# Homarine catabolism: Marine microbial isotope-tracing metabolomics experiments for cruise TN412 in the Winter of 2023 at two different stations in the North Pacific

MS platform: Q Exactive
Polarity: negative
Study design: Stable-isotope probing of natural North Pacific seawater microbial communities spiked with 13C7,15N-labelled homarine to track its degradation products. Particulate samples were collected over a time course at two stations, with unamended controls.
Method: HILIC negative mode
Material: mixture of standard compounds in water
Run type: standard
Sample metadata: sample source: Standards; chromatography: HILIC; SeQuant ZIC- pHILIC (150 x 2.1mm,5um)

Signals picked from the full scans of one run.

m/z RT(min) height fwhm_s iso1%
188.082 8.28 6.3e4 16 -
146.972 8.28 5.7e4 10 -
79.956 8.30 2.8e5 13 -
209.969 8.30 7.1e4 6 -
138.019 8.31 8.6e4 49 -
164.971 8.31 8.5e4 9 -
61.004 8.31 6.5e4 14 -
336.080 8.31 6.0e4 9 -
61.001 8.33 3.5e5 25 -
96.959 8.33 2.2e5 5 -
61.004 8.38 6.7e4 17 -
104.024 8.39 1.3e5 6 -
122.035 8.41 5.0e5 12 -
61.017 8.41 2.5e5 5 -
101.060 8.41 1.8e5 187 -
202.073 8.42 2.8e5 19 -
115.075 8.42 1.9e5 28 -
193.073 8.42 1.0e5 11 -
215.094 8.42 7.7e4 38 -
184.007 8.42 7.1e4 115 -
78.918 8.42 6.6e4 22 -
187.081 8.42 6.6e4 32 -
269.116 8.42 6.3e4 21 -
89.023 8.44 5.0e5 27 -
61.017 8.44 3.7e5 6 -
142.050 8.44 1.2e5 18 -
61.027 8.44 1.0e5 7 -
72.992 8.45 6.5e4 17 -
293.108 8.47 1.2e5 19 -
107.037 8.48 1.4e5 21 -
117.020 8.48 1.2e5 7 -
76.003 8.50 1.1e5 18 -
73.016 8.50 8.0e4 54 -
91.021 8.51 2.8e5 244 -
61.036 8.51 7.5e4 14 -
122.054 8.53 6.8e4 18 -
165.041 8.53 6.2e4 31 -
134.054 8.53 5.8e4 10 -
93.033 8.54 3.6e5 140 -
197.083 8.56 6.8e4 15 -
160.070 8.56 5.5e4 37 -
241.084 8.58 6.0e4 33 -
119.035 8.61 7.6e4 51 -
137.940 8.61 7.0e4 78 -
151.070 8.61 5.7e4 38 -
117.020 8.68 1.2e5 15 -
203.057 8.68 6.3e4 15 -
107.024 8.70 4.7e5 50 -
119.060 8.70 2.1e5 13 -
185.083 8.70 1.7e5 31 -
207.088 8.70 5.8e4 19 -
170.047 8.70 5.5e4 19 -
122.035 8.71 5.6e5 32 -
95.979 8.71 1.6e5 314 -
141.030 8.71 6.2e4 23 -
97.003 8.71 6.0e4 14 -
92.013 8.71 5.5e4 28 -
154.947 8.73 5.7e4 25 -
283.079 8.74 3.1e5 28 -
218.105 8.76 6.5e4 35 -
185.046 8.76 5.8e4 25 -
252.101 8.76 5.8e4 19 -
251.105 8.76 5.8e4 14 -
132.019 8.78 7.0e4 37 -
100.039 8.81 2.2e5 39 -
133.040 8.81 2.1e5 13 -
125.035 8.81 2.1e5 14 -
61.017 8.81 2.0e5 5 -
170.996 8.81 1.3e5 65 -
100.003 8.81 7.2e4 37 -
139.062 8.81 6.8e4 37 -
282.058 8.82 1.3e5 13 -
256.060 8.82 9.7e4 26 -
121.028 8.82 9.0e4 20 -
135.067 8.85 2.1e5 14 -
96.959 8.87 2.3e5 6 -
61.027 8.93 7.1e4 17 -
176.046 8.94 5.9e4 6 -
133.051 8.97 5.6e5 9 -
61.017 8.97 3.5e5 5 -
140.965 8.97 1.2e5 21 -
172.957 8.99 1.2e5 40 -
61.017 9.00 3.4e5 5 -
121.028 9.00 7.2e4 14 -
132.983 9.02 1.8e5 36 -
133.015 9.05 1.2e5 10 -
190.022 9.05 1.1e5 12 -
172.023 9.08 7.5e4 11 -
123.030 9.08 6.2e4 17 -
212.017 9.08 5.6e4 235 -
61.027 9.11 7.9e4 21 -
99.019 9.13 2.7e5 12 -
94.004 9.13 1.3e5 14 -
213.089 9.13 1.2e5 17 -
73.016 9.13 9.5e4 15 -
205.073 9.13 8.3e4 16 -
72.992 9.13 7.8e4 16 -
224.094 9.13 5.9e4 22 -
229.084 9.13 5.9e4 26 -
227.105 9.13 5.6e4 16 -
107.037 9.16 1.2e5 15 -
147.056 9.16 6.1e4 35 -
147.067 9.17 4.3e5 11 -
121.040 9.17 2.7e5 11 -
134.071 9.17 2.4e5 12 -
190.073 9.17 1.8e5 17 -
173.046 9.17 1.7e5 14 -
133.059 9.17 1.5e5 13 -
123.019 9.17 1.3e5 7 -
132.019 9.17 9.2e4 11 -
154.947 9.17 6.4e4 34 -
65.997 9.19 4.2e5 18 -
137.035 9.19 1.8e5 17 -
95.060 9.19 8.9e4 14 -
230.105 9.19 7.7e4 14 -
116.034 9.19 6.4e4 8 -
134.035 9.20 6.2e5 11 -
163.062 9.20 6.1e5 10 -
159.067 9.20 5.8e5 11 -
122.035 9.20 5.7e5 10 -
150.066 9.20 5.7e5 10 -
157.051 9.20 5.7e5 12 -
110.035 9.20 4.9e5 10 -
90.009 9.20 4.7e5 12 -
111.055 9.20 4.2e5 10 -
124.051 9.20 4.2e5 11 -
186.078 9.20 4.0e5 10 -
162.067 9.20 3.7e5 10 -
138.066 9.20 3.5e5 15 -
108.019 9.20 3.2e5 16 -
189.078 9.20 3.2e5 17 -
144.056 9.20 3.1e5 11 -
116.024 9.20 3.0e5 12 -
93.008 9.20 2.9e5 11 -
149.046 9.20 2.9e5 14 -
177.078 9.20 2.7e5 16 -
89.013 9.20 2.3e5 12 -
125.035 9.20 2.1e5 12 -
146.035 9.20 1.9e5 12 -
119.024 9.20 1.8e5 17 -
154.061 9.20 6.8e4 12 -
126.030 9.20 6.2e4 9 -
95.024 9.22 4.4e5 11 -
79.029 9.22 1.0e5 15 -
176.057 9.22 6.0e4 12 -
241.084 9.22 5.8e4 16 -
85.040 9.22 5.7e4 17 -
146.046 9.23 5.5e4 6 -
117.020 9.27 1.0e5 7 -
119.035 9.27 6.3e4 12 -
76.969 9.28 4.1e5 331 -
115.075 9.28 1.7e5 44 -
300.009 9.28 1.6e5 10 -
359.113 9.28 1.4e5 9 -
96.959 9.31 2.4e5 4 -
152.970 9.31 6.8e4 10 -
178.002 9.31 6.6e4 13 -
79.956 9.33 1.3e5 14 -
142.916 9.33 5.6e4 8 -
80.916 9.34 5.4e5 8 -
78.918 9.34 4.1e5 8 -
302.007 9.34 1.6e5 8 -
61.004 9.36 6.2e4 10 -
66.009 9.40 6.2e5 4 -
112.985 9.40 2.3e5 111 -
61.001 9.40 2.0e5 7 -
96.959 9.40 1.9e5 6 -
84.019 9.40 1.7e5 12 -
93.045 9.40 1.5e5 12 -
94.004 9.40 1.3e5 6 -
268.071 9.40 8.5e4 14 -
132.019 9.40 6.4e4 6 -
180.077 9.40 6.3e4 5 -
96.976 9.42 1.2e5 65 -
151.025 9.42 8.2e4 11 -
308.968 9.42 6.7e4 8 -
368.042 9.44 1.2e5 13 -
61.017 9.51 3.2e5 7 -
61.027 9.51 7.6e4 9 -
117.045 9.53 1.1e5 28 -
61.017 9.55 2.5e5 8 -
92.032 9.55 1.1e5 25 -
136.990 9.55 5.9e4 9 -
156.000 9.56 8.3e4 8 -
376.092 9.58 1.5e5 11 -
194.982 9.58 1.1e5 11 -
61.004 9.58 5.6e4 34 -
175.062 9.59 3.9e5 27 -
93.008 9.59 3.1e5 28 -
133.040 9.59 2.1e5 25 -
202.073 9.59 2.0e5 26 -
228.089 9.59 1.1e5 54 -
61.027 9.59 8.4e4 23 -
61.036 9.59 7.8e4 76 -
187.081 9.59 7.0e4 17 -
257.116 9.59 6.6e4 14 -
148.062 9.61 1.0e5 11 -
155.036 9.61 9.3e4 17 -
116.034 9.61 6.5e4 15 -
141.030 9.61 5.6e4 19 -
159.067 9.64 6.1e5 27 -
150.066 9.64 6.0e5 27 -
110.035 9.64 5.4e5 28 -
186.078 9.64 5.1e5 26 -
107.024 9.64 4.9e5 28 -
124.051 9.64 4.5e5 28 -
162.067 9.64 4.3e5 25 11
144.056 9.64 3.9e5 26 -
146.071 9.64 3.3e5 27 -
172.062 9.64 3.3e5 24 -
121.040 9.64 3.3e5 26 -
149.046 9.64 3.1e5 24 -
189.078 9.64 3.1e5 28 -
173.083 9.64 3.0e5 23 -
116.024 9.64 2.9e5 25 -
177.078 9.64 2.7e5 27 -
187.062 9.64 2.5e5 21 -
119.024 9.64 2.5e5 25 -
198.078 9.64 2.4e5 30 -
89.013 9.64 2.3e5 25 -
135.067 9.64 2.2e5 27 -
173.046 9.64 2.1e5 26 -
190.073 9.64 2.1e5 24 -
213.089 9.64 1.6e5 22 -
135.030 9.64 1.6e5 23 -
152.046 9.64 1.6e5 22 -
164.046 9.64 1.6e5 11 -
201.078 9.64 1.5e5 25 -
225.089 9.64 1.5e5 21 -
158.046 9.64 1.4e5 28 -
191.093 9.64 1.4e5 23 -
200.094 9.64 1.4e5 24 -
162.078 9.64 1.4e5 25 -
138.030 9.64 1.3e5 9 -
142.040 9.64 1.3e5 26 -
139.050 9.64 1.2e5 32 -
188.094 9.64 1.2e5 18 -
204.089 9.64 1.1e5 26 -
211.074 9.64 1.0e5 12 -
191.057 9.64 1.0e5 26 -
196.062 9.64 9.9e4 26 -
237.089 9.64 9.5e4 24 -
187.073 9.64 9.2e4 13 -
180.077 9.64 8.8e4 21 -
193.073 9.64 8.7e4 31 -
172.051 9.64 8.5e4 14 -
230.105 9.64 8.4e4 25 -
201.089 9.64 8.0e4 9 -
158.035 9.64 8.0e4 29 -
227.105 9.64 7.9e4 24 -
179.057 9.64 7.9e4 16 -
185.046 9.64 7.6e4 16 -
215.093 9.64 7.2e4 10 -
241.085 9.64 6.9e4 31 -
149.035 9.64 6.9e4 14 -
137.071 9.64 6.8e4 23 -
229.084 9.64 6.7e4 21 -
218.104 9.64 6.6e4 23 -
199.062 9.64 6.6e4 27 -
96.044 9.64 6.5e4 33 -
119.035 9.64 6.4e4 14 -
224.094 9.64 6.3e4 14 -
176.046 9.64 6.2e4 20 -
139.062 9.64 5.9e4 7 -
61.001 9.65 4.1e5 109 -
134.071 9.65 2.6e5 25 -
315.084 9.65 1.7e5 10 -
128.034 9.65 1.6e5 14 -
165.077 9.65 1.3e5 28 -
99.055 9.65 5.9e4 31 -
315.096 9.65 5.6e4 8 -
65.997 9.67 5.8e5 18 -
111.055 9.67 4.9e5 24 -
138.066 9.67 4.1e5 32 -
108.019 9.67 3.7e5 23 -
111.019 9.67 2.1e5 28 -
135.055 9.67 1.9e5 26 -
114.019 9.67 1.8e5 18 -
96.008 9.67 1.3e5 30 -
140.046 9.67 1.3e5 15 -
137.046 9.67 1.0e5 27 -
132.019 9.67 7.7e4 11 -
177.041 9.67 7.0e4 21 -
168.077 9.67 7.0e4 16 -
124.059 9.67 6.4e4 7 -
85.040 9.67 5.9e4 29 -
214.080 9.68 1.5e5 58 -
97.003 9.70 5.7e4 20 -
171.067 9.71 6.2e5 25 -
157.051 9.71 6.2e5 26 -
90.009 9.71 4.8e5 26 -
97.040 9.71 2.6e5 29 -
108.056 9.71 2.5e5 23 -
146.035 9.71 2.2e5 24 -
160.051 9.71 2.1e5 27 -
119.060 9.71 1.9e5 15 -
161.083 9.71 1.9e5 26 -
184.062 9.71 1.7e5 25 -
216.089 9.71 1.4e5 25 -
156.056 9.71 1.4e5 23 -
158.072 9.71 1.3e5 11 -
160.062 9.71 1.3e5 24 -
174.078 9.71 1.3e5 15 -
98.035 9.71 1.2e5 30 -
84.044 9.71 1.1e5 25 -
188.057 9.71 9.6e4 28 -
200.057 9.71 9.3e4 21 -
255.100 9.71 9.1e4 21 -
159.030 9.71 8.4e4 16 -
154.061 9.71 6.9e4 18 -
160.070 9.71 6.8e4 21 -
126.030 9.71 6.1e4 15 -
174.067 9.73 1.3e5 22 -
121.028 9.73 8.9e4 9 -
150.041 9.73 5.6e4 10 -
95.024 9.78 4.5e5 27 -
69.008 9.78 2.7e5 21 -
150.030 9.78 1.2e5 21 -
166.062 9.78 1.2e5 26 -
117.020 9.78 1.0e5 16 -
115.029 9.78 1.0e5 28 -
322.065 9.78 9.0e4 16 -
125.035 9.79 2.1e5 18 -
122.071 9.79 8.8e4 22 -
119.048 9.79 7.9e4 16 -
99.019 9.81 2.3e5 11 -
183.067 9.81 1.5e5 27 -
182.012 9.82 3.2e5 12 -
67.029 9.82 2.4e5 33 -
94.040 9.82 9.3e4 17 -
178.062 9.82 7.3e4 8 -
149.054 9.82 6.2e4 23 -
198.956 9.82 5.6e4 32 -
125.071 9.84 6.2e4 21 -
95.975 9.85 8.6e4 20 -
121.059 9.87 6.5e4 27 -
213.074 9.88 1.3e5 6 -
61.001 9.91 3.0e5 21 -
90.970 9.93 5.8e5 67 -
102.055 9.93 1.2e5 205 -
140.965 10.00 1.2e5 44 -
61.017 10.02 2.7e5 8 -
154.947 10.02 5.7e4 17 -
200.094 10.04 9.9e4 20 -
197.083 10.07 5.6e4 17 -
181.046 10.11 1.6e5 12 -
256.059 10.14 4.3e5 7 -
258.056 10.14 1.3e5 9 -
134.894 10.14 7.8e4 9 -
182.047 10.14 6.3e4 17 -
131.035 10.16 5.8e5 12 8
130.040 10.16 5.4e5 12 -
118.040 10.16 4.5e5 13 9
171.067 10.16 4.2e5 13 -
90.009 10.16 3.7e5 11 -
144.056 10.16 2.5e5 14 -
116.024 10.16 2.2e5 13 -
184.062 10.16 1.3e5 11 -
210.078 10.16 1.2e5 9 -
165.077 10.16 1.2e5 13 -
174.067 10.16 1.1e5 10 -
155.036 10.16 9.6e4 6 -
147.030 10.16 8.3e4 9 -
117.019 10.16 7.9e4 5 -
143.035 10.16 7.0e4 10 -
147.056 10.16 6.6e4 9 -
159.030 10.16 6.5e4 9 -
176.046 10.16 6.0e4 16 -
107.024 10.17 3.5e5 12 -
152.046 10.17 1.3e5 12 -
214.080 10.17 1.3e5 16 -
168.835 10.17 1.1e5 9 -
178.062 10.17 7.2e4 19 -
151.062 10.17 7.1e4 14 -
188.094 10.17 6.0e4 9 -
149.054 10.17 5.9e4 10 -
170.833 10.19 1.7e5 9 -
172.830 10.19 1.1e5 10 -
135.030 10.19 8.1e4 10 -
96.969 10.19 7.0e4 16 -
459.139 10.19 6.7e4 9 -
322.115 10.19 6.1e4 22 -
174.828 10.19 5.7e4 6 -
136.051 10.22 6.1e5 12 8
93.008 10.22 2.6e5 11 -
69.008 10.22 2.1e5 11 -
76.987 10.22 1.7e5 10 -
114.019 10.22 1.3e5 12 -
131.043 10.22 6.1e4 13 -
176.082 10.22 6.0e4 12 -
81.045 10.23 6.0e5 10 -
134.035 10.23 5.9e5 12 -
66.009 10.23 5.8e5 10 -
133.051 10.23 5.7e5 12 -
122.035 10.23 5.0e5 12 -
150.066 10.23 5.0e5 12 -
110.035 10.23 4.8e5 12 -
157.051 10.23 4.6e5 12 11
95.024 10.23 4.6e5 11 -
111.055 10.23 4.1e5 12 -
